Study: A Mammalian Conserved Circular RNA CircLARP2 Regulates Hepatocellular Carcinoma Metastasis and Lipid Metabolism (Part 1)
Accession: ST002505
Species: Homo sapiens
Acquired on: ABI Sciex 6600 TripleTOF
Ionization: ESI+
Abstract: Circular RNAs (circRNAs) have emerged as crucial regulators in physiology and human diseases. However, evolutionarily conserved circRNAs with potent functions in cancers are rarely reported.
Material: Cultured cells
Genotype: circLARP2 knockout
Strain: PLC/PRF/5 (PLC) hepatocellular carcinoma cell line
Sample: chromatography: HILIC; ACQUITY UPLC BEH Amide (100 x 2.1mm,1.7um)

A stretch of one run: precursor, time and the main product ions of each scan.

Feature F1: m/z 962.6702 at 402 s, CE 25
[303.3003,16]; [326.6530,18]; [394.2958,16]; [415.1750,30]; [455.1083,18]; [471.2365,31]
[527.3011,41]; [778.0961,19]; [936.3770,21]; [962.6711,100]

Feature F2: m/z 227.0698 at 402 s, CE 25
[84.9600,25]; [90.9769,100]; [125.9860,13]; [143.9966,20]; [158.9637,15]; [163.0273,6]

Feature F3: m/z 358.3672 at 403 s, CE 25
[80.9483,1]; [90.9769,3]; [211.8378,1]; [216.2072,2]; [220.9358,1]; [221.9373,1]
[267.2622,1]; [298.8777,4]; [330.8955,1]; [358.3675,100]

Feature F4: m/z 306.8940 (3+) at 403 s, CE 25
[90.9769,100]; [158.9636,9]; [214.6169,5]; [216.8991,9]; [238.9075,19]; [260.8889,7]
[289.1794,13]

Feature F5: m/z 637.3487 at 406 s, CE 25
[90.9769,2]; [130.9374,2]; [217.9650,2]; [485.5454,2]; [489.2604,3]; [513.4495,2]
[542.1986,2]; [637.3477,100]

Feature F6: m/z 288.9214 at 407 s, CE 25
[90.9769,100]; [220.9340,56]

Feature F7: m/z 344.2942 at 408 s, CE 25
[344.2940,100]

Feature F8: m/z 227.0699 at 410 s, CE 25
[84.9601,26]; [90.9770,100]; [125.9863,12]; [143.9966,19]; [158.9638,18]; [163.0273,6]

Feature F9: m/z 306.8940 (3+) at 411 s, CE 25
[90.9769,100]; [158.9644,10]; [216.8988,7]; [238.9065,21]; [260.8875,7]; [271.1681,4]
[289.1777,11]

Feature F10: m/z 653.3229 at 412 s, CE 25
[90.9771,42]; [255.8167,19]; [306.8944,23]; [437.3547,21]; [653.3237,100]

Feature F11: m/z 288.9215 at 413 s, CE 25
[90.9769,100]; [220.9341,57]

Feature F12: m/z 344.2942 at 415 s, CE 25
[89.0599,1]; [90.9769,1]; [133.0857,1]; [327.1997,1]; [344.2942,100]

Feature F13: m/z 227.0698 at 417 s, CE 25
[84.9601,23]; [90.9769,100]; [125.9862,10]; [143.9966,17]; [158.9638,16]; [163.0274,6]

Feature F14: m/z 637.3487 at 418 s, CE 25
[90.9769,2]; [95.0170,2]; [377.1045,2]; [489.2628,5]; [581.2383,3]; [637.3489,100]

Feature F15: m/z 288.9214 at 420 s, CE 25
[90.9769,100]; [220.9341,58]

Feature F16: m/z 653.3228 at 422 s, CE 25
[90.9767,14]; [104.9111,13]; [147.8688,15]; [167.9896,12]; [214.0802,25]; [214.1013,28]
[268.0846,13]; [634.7122,15]; [653.3262,100]

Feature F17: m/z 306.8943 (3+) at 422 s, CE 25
[90.9769,100]; [158.9638,9]; [216.8996,8]; [238.9067,19]; [251.0465,20]; [260.8883,5]
[271.1690,5]; [289.1786,12]

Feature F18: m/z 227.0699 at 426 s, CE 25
[84.9601,22]; [90.9770,100]; [125.9861,11]; [143.9966,18]; [158.9639,15]; [163.0275,6]

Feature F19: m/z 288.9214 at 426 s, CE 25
[90.9769,100]; [220.9341,56]

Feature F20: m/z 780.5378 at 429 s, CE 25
[86.0970,4]; [184.0730,100]; [222.0884,6]

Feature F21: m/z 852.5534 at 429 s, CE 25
[86.0966,4]; [184.0730,100]

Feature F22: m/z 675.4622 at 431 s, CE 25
[183.0915,43]; [184.0732,21]; [211.0862,100]; [227.1544,9]; [253.1332,45]; [405.3230,8]

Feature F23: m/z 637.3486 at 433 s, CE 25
[90.9768,2]; [98.9126,1]; [136.9374,1]; [184.0731,10]; [238.7525,1]; [386.8459,2]
[489.2612,6]; [581.2432,2]; [637.3484,100]

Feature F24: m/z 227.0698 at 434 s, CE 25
[84.9601,26]; [90.9770,100]; [125.9861,11]; [143.9966,20]; [158.9637,16]; [163.0275,5]

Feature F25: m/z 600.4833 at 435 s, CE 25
[89.0600,4]; [256.2629,100]; [283.2623,5]; [300.2888,58]; [538.5188,34]; [540.4254,15]

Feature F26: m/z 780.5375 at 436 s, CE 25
[86.0968,4]; [184.0729,100]; [222.0889,7]

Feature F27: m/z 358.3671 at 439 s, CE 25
[90.9770,4]; [97.1016,1]; [168.9624,1]; [220.9348,1]; [221.9366,1]; [271.0392,1]
[294.9414,1]; [298.8776,3]; [301.8497,2]; [358.3675,100]

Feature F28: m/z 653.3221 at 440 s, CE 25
[119.0858,50]; [154.9114,33]; [213.8967,100]; [405.4489,37]; [407.4178,37]; [653.3190,84]

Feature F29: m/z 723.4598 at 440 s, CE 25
[183.0911,3]; [184.0722,7]; [208.0862,3]; [293.1259,17]; [376.1679,11]; [377.1760,8]
[419.2220,71]; [431.3403,16]; [723.4587,100]

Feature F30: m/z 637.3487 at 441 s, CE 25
[184.0730,96]; [185.0764,19]; [489.2618,5]; [637.3488,100]

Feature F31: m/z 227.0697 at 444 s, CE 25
[84.9601,25]; [90.9770,100]; [102.9706,4]; [125.9863,12]; [143.9967,20]; [158.9638,17]
[163.0275,6]; [191.1061,4]

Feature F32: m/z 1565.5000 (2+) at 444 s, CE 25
[86.0968,14]; [215.4805,15]; [421.2813,14]; [534.3633,15]; [605.4019,30]; [676.4382,22]
[747.4752,22]; [846.5477,24]; [847.5413,14]; [1565.4813,100]

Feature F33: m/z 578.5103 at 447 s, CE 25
[81.0705,1]; [83.0860,1]; [85.1013,1]; [95.0858,1]; [97.1018,1]; [104.1072,1]
[109.1014,1]; [184.0737,1]; [519.7018,1]; [578.5134,100]

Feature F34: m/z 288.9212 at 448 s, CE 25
[90.9769,100]; [220.9339,60]

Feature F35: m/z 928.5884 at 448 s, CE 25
[286.9896,100]; [287.9936,19]; [301.8047,5]; [305.0023,5]; [339.2883,25]; [623.5026,66]
[808.4354,5]

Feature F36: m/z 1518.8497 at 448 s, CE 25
[126.0546,14]; [138.0546,13]; [168.0647,11]; [186.0758,64]; [204.0862,100]; [264.2677,40]
[274.0914,14]; [366.1387,79]; [520.5068,38]; [682.5583,15]

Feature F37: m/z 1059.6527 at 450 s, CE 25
[104.1071,1]; [856.5709,7]; [865.4945,1]; [1059.6527,100]

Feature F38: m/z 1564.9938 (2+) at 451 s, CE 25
[308.1961,51]; [421.2812,67]; [492.3185,50]; [534.3633,60]; [605.4012,86]; [676.4356,86]
[747.4732,86]; [846.5429,100]; [959.6315,62]; [1564.9943,64]

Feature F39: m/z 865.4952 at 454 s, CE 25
[184.0730,13]; [286.9893,4]; [463.2187,11]; [481.2293,3]; [509.2032,48]; [527.2115,4]
[865.4938,100]

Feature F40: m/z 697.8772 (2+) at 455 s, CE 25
[204.0860,21]; [264.2680,95]; [441.7837,22]; [514.4589,39]; [520.5073,17]; [543.3231,100]
[543.8248,42]; [552.3277,48]; [552.8318,18]; [638.4499,42]

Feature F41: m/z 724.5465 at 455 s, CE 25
[86.0969,4]; [146.9814,5]; [184.0730,100]; [541.4204,6]; [724.5400,5]

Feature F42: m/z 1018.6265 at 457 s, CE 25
[856.5734,10]; [1018.6265,100]

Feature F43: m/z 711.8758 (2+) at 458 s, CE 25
[184.0730,100]; [336.0659,12]; [711.8748,15]; [1087.6862,9]

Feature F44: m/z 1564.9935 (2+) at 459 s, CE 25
[308.1957,40]; [421.2797,60]; [492.3214,42]; [534.3629,48]; [605.3997,67]; [676.4362,88]
[747.4715,100]; [775.5041,44]; [846.5428,100]; [959.6234,46]

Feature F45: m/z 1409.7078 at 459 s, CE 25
[264.2686,7]; [395.2110,9]; [497.2419,6]; [609.4417,7]; [651.4526,10]; [735.4705,12]
[753.4818,100]; [915.5380,7]; [1087.6895,13]; [1088.6790,13]

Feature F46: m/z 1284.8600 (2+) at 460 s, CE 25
[183.1493,59]; [211.1431,83]; [260.1973,68]; [310.2106,100]; [381.2510,50]; [446.2750,76]
[537.3397,56]; [559.3605,51]; [763.5028,63]; [933.6113,55]

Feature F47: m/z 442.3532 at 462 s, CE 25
[90.9770,1]; [91.0546,12]; [245.2001,2]; [350.2908,11]; [442.3532,100]

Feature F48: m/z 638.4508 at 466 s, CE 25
[146.9815,18]; [514.4584,100]; [638.4503,55]

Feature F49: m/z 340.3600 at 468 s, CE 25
[88.0761,1]; [97.1015,1]; [102.0916,1]; [340.3566,100]

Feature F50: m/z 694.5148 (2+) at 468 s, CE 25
[86.0968,19]; [184.0730,14]; [448.7820,17]; [474.4664,34]; [492.4772,36]; [664.9786,27]
[665.4799,19]; [694.5162,100]; [837.4815,53]; [838.4862,13]

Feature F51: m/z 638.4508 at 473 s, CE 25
[146.9815,17]; [514.4586,100]; [638.4503,57]

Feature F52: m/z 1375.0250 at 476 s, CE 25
[86.0968,24]; [146.9815,30]; [495.4390,11]; [514.4587,65]; [517.4220,23]; [638.4503,88]
[641.4149,26]; [697.5238,100]; [700.4875,64]; [1375.0337,11]

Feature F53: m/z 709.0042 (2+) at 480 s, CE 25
[86.0969,22]; [184.0731,100]; [185.0768,25]; [186.0774,20]; [450.2981,49]; [495.4405,20]
[594.9036,23]; [709.0053,75]; [863.4993,20]; [967.7035,15]

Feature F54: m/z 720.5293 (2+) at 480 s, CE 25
[86.0968,18]; [184.0730,30]; [461.7894,17]; [500.4820,41]; [518.4923,38]; [690.9955,30]
[691.4958,20]; [720.5316,100]; [863.4972,53]; [864.4998,14]

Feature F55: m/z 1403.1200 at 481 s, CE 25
[184.0729,100]; [185.0765,7]; [701.5677,4]; [702.5670,4]

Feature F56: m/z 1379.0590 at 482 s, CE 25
[184.0730,100]; [678.5057,9]; [701.5679,4]

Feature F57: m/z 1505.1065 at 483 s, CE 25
[86.0969,5]; [184.0730,100]; [804.5527,8]

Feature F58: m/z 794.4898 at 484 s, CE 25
[86.0968,16]; [146.9815,48]; [184.0730,52]; [185.0764,5]; [521.4562,22]; [543.4371,52]
[667.4296,52]; [726.5032,100]

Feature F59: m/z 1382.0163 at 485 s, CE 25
[184.0730,100]; [678.5063,13]; [704.5214,12]; [1089.7000,7]; [1090.7030,33]

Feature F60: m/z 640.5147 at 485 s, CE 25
[184.0737,2]; [338.3409,38]; [640.5135,100]

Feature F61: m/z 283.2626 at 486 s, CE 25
[81.0704,1]; [83.0861,1]; [95.0858,2]; [109.1014,1]; [247.1676,1]; [248.2451,1]
[265.1785,2]; [265.2145,1]; [266.2551,1]; [283.2616,100]

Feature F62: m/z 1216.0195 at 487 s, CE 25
[184.0730,100]; [704.5223,18]

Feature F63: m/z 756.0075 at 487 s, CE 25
[184.0729,100]; [185.0765,15]

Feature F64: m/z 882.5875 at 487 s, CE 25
[86.0969,1]; [184.0730,15]; [185.0766,3]; [186.0779,1]; [283.0184,20]; [284.0222,3]
[577.5097,1]; [600.5042,2]; [622.4872,5]; [882.5903,100]

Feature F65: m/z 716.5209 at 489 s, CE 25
[184.0729,100]; [716.5256,5]

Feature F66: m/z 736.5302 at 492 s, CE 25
[81.0703,4]; [86.0967,4]; [95.0858,5]; [184.0730,88]; [185.0765,6]; [476.3116,4]
[551.4942,6]; [595.4709,70]; [736.5322,100]

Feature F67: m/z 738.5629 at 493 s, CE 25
[184.0729,100]; [738.5615,7]

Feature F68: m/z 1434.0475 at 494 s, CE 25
[184.0728,100]; [704.5212,12]; [730.5366,11]; [1434.0505,4]

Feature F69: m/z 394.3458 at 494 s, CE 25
[323.2556,1]; [394.3457,100]

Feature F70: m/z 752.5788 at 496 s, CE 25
[86.0968,29]; [146.9815,100]; [184.0730,39]; [439.2210,6]; [547.4711,33]; [569.4528,98]
[693.4449,65]

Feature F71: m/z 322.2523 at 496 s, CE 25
[251.1665,1]; [322.2521,100]

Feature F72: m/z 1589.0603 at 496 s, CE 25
[146.9817,4]; [184.0729,100]; [704.5215,19]

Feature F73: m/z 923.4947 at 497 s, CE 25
[298.9908,29]; [316.9951,6]; [339.2887,23]; [343.1938,40]; [361.2736,5]; [399.2200,7]
[457.2027,5]; [475.2126,15]; [479.1871,10]; [923.4949,100]

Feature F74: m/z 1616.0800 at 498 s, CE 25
[184.0730,100]; [185.0766,7]; [730.5360,12]; [731.5385,9]

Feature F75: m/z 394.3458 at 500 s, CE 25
[323.2580,1]; [394.3459,100]

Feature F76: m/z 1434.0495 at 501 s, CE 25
[184.0729,100]; [704.5214,11]; [730.5370,12]; [1434.0500,4]

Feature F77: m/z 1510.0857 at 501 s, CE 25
[86.0968,4]; [184.0729,100]; [730.5369,11]; [780.5524,11]

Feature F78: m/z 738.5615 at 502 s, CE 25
[184.0729,100]

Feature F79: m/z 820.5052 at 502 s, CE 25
[86.0968,20]; [146.9814,45]; [184.0730,83]; [476.3145,4]; [521.4557,5]; [547.4716,17]
[569.4526,55]; [693.4449,50]; [752.5182,100]; [761.4492,7]

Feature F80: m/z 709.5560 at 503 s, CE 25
[162.9552,9]; [184.0730,100]; [185.0764,17]; [709.5564,10]

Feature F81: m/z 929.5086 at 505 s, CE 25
[286.9898,100]; [305.0007,5]; [652.5438,5]; [929.5095,79]

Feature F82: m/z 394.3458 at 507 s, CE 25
[323.2586,1]; [394.3474,100]

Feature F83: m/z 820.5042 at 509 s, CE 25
[86.0968,18]; [146.9816,41]; [184.0730,92]; [185.0764,9]; [385.2737,4]; [521.4574,4]
[547.4717,15]; [569.4531,59]; [693.4443,50]; [752.5186,100]

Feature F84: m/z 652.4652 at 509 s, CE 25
[146.9814,17]; [528.4737,100]; [652.4610,55]

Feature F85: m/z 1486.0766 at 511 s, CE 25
[86.0968,4]; [184.0729,100]; [730.5367,12]; [756.5522,12]; [1486.0791,4]

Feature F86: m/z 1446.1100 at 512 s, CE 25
[86.0967,4]; [184.0728,100]; [185.0765,7]; [756.5516,5]; [757.5554,5]

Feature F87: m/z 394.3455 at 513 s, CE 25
[394.3461,100]; [394.4004,6]

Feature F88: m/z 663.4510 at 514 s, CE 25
[184.0728,100]; [185.0765,16]; [439.2022,5]; [495.2648,26]; [522.4592,6]; [551.3273,20]
[607.3898,11]

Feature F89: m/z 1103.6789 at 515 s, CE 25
[86.0967,1]; [146.9816,1]; [184.0733,1]; [900.5989,7]; [1103.6790,100]

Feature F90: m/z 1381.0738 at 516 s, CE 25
[184.0729,100]; [689.5583,4]; [692.5220,9]

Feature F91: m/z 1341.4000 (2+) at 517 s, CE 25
[183.1489,56]; [211.1438,88]; [310.2118,100]; [315.1810,55]; [373.2808,54]; [381.2486,60]
[537.3358,80]; [559.3599,68]; [763.5073,66]; [933.6098,53]

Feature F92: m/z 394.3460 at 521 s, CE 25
[394.3468,100]; [394.4036,15]

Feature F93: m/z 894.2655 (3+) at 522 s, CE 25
[86.0968,100]; [129.1021,32]; [184.0731,24]; [199.1799,27]; [245.1858,23]; [315.1809,29]
[488.8122,20]; [589.5168,30]; [630.4022,20]; [722.4686,21]

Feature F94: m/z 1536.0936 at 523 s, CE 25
[86.0968,5]; [184.0729,100]; [730.5363,5]; [756.5524,5]; [780.5504,6]; [806.5692,5]

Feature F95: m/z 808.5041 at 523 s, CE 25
[86.0968,4]; [184.0729,100]; [185.0765,17]; [186.0774,6]

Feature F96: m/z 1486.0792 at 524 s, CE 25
[86.0968,6]; [184.0729,100]; [730.5362,10]; [756.5511,10]; [1486.0830,4]

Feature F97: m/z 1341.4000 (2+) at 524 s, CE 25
[183.1488,53]; [211.1436,90]; [310.2118,100]; [315.1806,49]; [373.2804,52]; [381.2481,60]
[537.3357,71]; [559.3591,59]; [650.4224,50]; [763.5051,70]

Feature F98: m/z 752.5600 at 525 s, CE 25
[86.0968,22]; [146.9815,54]; [184.0730,100]; [547.4717,18]; [569.4529,73]; [693.4452,40]

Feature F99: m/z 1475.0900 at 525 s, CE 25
[184.0729,100]; [185.0765,6]; [718.5370,6]; [719.5422,6]; [756.5530,7]; [757.5557,6]
[1475.0885,4]

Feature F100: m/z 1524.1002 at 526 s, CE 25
[86.0968,4]; [184.0729,100]; [718.5368,10]; [806.5677,10]

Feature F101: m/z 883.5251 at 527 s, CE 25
[86.0968,5]; [184.0730,100]; [185.0767,10]; [283.0184,64]; [601.5174,8]; [623.5002,10]
[883.5228,14]

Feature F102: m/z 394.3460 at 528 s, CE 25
[394.3460,100]

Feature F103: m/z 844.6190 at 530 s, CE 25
[86.0968,4]; [184.0730,45]; [252.2682,10]; [264.2680,100]; [282.2787,10]; [502.4976,13]
[504.5136,7]; [520.5082,17]; [785.4473,5]; [844.6185,23]

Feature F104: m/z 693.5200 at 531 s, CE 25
[184.0729,100]; [185.0765,20]; [186.0775,5]

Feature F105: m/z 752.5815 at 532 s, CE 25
[86.0968,8]; [146.9815,15]; [184.0729,100]; [547.4715,5]; [569.4529,23]; [693.4451,13]

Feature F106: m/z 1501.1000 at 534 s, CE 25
[86.0968,4]; [184.0729,100]; [185.0765,7]; [756.5532,4]

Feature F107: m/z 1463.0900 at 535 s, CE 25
[184.0730,100]; [185.0765,7]; [718.5366,6]; [719.5407,5]; [744.5527,6]; [745.5562,6]
[1463.0820,4]

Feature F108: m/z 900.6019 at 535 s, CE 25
[184.0730,1]; [640.5341,1]; [738.5475,1]; [900.5997,100]

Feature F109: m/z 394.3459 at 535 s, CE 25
[394.3460,100]

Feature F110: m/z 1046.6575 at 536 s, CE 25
[884.6052,11]; [1046.6570,100]

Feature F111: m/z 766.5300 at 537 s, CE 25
[86.0968,18]; [146.9815,52]; [184.0729,100]; [561.4868,18]; [583.4686,53]; [625.5082,6]
[707.4608,32]; [766.5356,40]

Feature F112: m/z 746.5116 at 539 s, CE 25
[184.0729,100]; [185.0765,26]; [186.0775,10]

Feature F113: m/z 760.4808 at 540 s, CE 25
[120.9661,5]; [164.0079,9]; [184.0730,100]; [185.0766,4]; [186.0775,5]; [575.5024,9]
[619.4682,21]; [717.4447,7]; [760.4811,5]

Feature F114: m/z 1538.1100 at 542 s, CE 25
[86.0968,5]; [184.0730,100]; [185.0767,6]

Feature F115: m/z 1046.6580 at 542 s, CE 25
[884.6047,10]; [1046.6572,100]

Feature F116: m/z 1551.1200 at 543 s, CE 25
[184.0729,100]; [185.0765,6]; [744.5531,6]; [745.5558,5]; [806.5682,6]; [807.5710,6]

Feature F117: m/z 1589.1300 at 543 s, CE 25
[86.0968,4]; [184.0730,100]; [185.0765,6]; [782.5681,5]; [783.5715,5]; [806.5682,6]
[807.5710,6]

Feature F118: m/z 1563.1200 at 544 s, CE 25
[86.0968,4]; [184.0729,100]; [185.0765,6]; [756.5524,6]; [757.5559,6]; [806.5682,6]
[807.5712,7]
